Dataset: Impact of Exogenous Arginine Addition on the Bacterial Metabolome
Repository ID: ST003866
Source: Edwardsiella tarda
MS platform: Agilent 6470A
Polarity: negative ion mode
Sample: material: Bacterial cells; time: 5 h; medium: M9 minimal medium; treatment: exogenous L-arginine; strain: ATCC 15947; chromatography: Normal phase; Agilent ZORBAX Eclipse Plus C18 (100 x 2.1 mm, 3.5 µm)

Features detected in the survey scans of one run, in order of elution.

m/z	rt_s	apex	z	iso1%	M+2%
112.963	539	5.7e5	-	-	-
442.256	539	4.3e5	-	-	-
165.040	539	3.6e5	-	-	-
116.904	540	4.4e5	-	-	-
646.245	540	4.2e5	-	-	-
134.920	540	5.1e5	-	-	-
226.994	540	3.4e5	-	-	-
441.252	541	1.9e6	-	-	-
468.288	541	1.3e6	-	-	-
476.278	541	1.3e6	-	-	-
882.488	541	6.2e5	1	60	-
860.506	541	2.7e6	1	42	13
461.317	541	2.1e6	-	-	-
660.470	541	1.3e6	-	-	-
594.237	541	9.7e5	-	-	-
618.210	541	9.3e5	-	-	-
1087.524	541	5.9e5	-	-	-
872.507	541	5.3e5	-	-	-
133.069	541	4.1e5	-	-	-
601.255	542	2.5e6	-	-	-
549.256	542	2.0e6	1	39	-
467.258	542	7.2e5	-	-	-
674.485	542	4.6e5	-	-	-
232.391	542	4.0e5	-	-	-
141.018	542	3.9e5	-	-	-
1438.812	542	3.9e5	-	-	-
214.048	542	3.3e6	1	7	-
522.234	542	1.8e6	1	29	47
130.970	542	6.3e5	-	-	-
103.397	542	5.8e5	-	-	-
535.273	542	5.8e5	-	-	-
737.232	542	5.3e5	-	-	-
1394.848	542	2.1e6	1	79	30
116.323	542	1.8e6	-	-	-
1019.536	542	1.4e6	1	47	-
463.616	542	1.2e6	-	-	-
103.286	542	1.2e6	-	-	-
224.829	542	9.0e5	-	-	-
196.037	542	8.9e5	-	-	-
116.571	542	8.5e5	-	-	-
